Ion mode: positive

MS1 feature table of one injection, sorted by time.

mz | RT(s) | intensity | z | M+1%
790.582 | 835 | 7.7e1 | - | -
141.921 | 835 | 5.2e1 | - | -
747.558 | 835 | 4.6e1 | 1 | 36
102.506 | 836 | 1.1e2 | - | -
153.947 | 836 | 7.3e1 | - | -
143.958 | 836 | 6.5e1 | - | -
174.961 | 836 | 3.6e1 | - | -
440.352 | 836 | 6.5e1 | - | -
468.381 | 836 | 4.9e1 | - | -
141.984 | 837 | 6.7e1 | - | -
571.467 | 837 | 4.9e1 | - | -
153.950 | 838 | 6.9e1 | - | -
496.411 | 838 | 3.8e1 | - | -
243.884 | 838 | 3.5e1 | - | -
441.370 | 838 | 3.5e1 | - | -
476.415 | 838 | 3.3e1 | - | -
438.384 | 838 | 7.9e1 | - | -
141.977 | 838 | 7.2e1 | - | -
424.368 | 838 | 6.3e1 | 1 | 39
454.371 | 838 | 4.8e1 | - | -
280.260 | 838 | 3.9e1 | - | -
527.426 | 839 | 3.9e1 | - | -
452.399 | 839 | 6.5e1 | - | -
572.448 | 839 | 5.0e1 | - | -
113.014 | 839 | 4.8e1 | - | -
658.499 | 840 | 1.1e2 | - | -
746.553 | 840 | 9.2e1 | - | -
526.424 | 840 | 1.0e2 | 1 | 42
746.558 | 840 | 9.5e1 | - | -
484.384 | 840 | 8.8e1 | - | -
464.412 | 840 | 4.4e1 | - | -
144.981 | 840 | 3.4e1 | - | -
584.462 | 840 | 3.3e1 | - | -
702.528 | 841 | 1.2e2 | 1 | 45
556.428 | 841 | 3.9e1 | - | -
394.345 | 841 | 3.4e1 | - | -
438.389 | 841 | 9.6e1 | - | -
424.374 | 841 | 6.3e1 | - | -
115.964 | 841 | 4.4e1 | - | -
421.343 | 841 | 4.4e1 | - | -
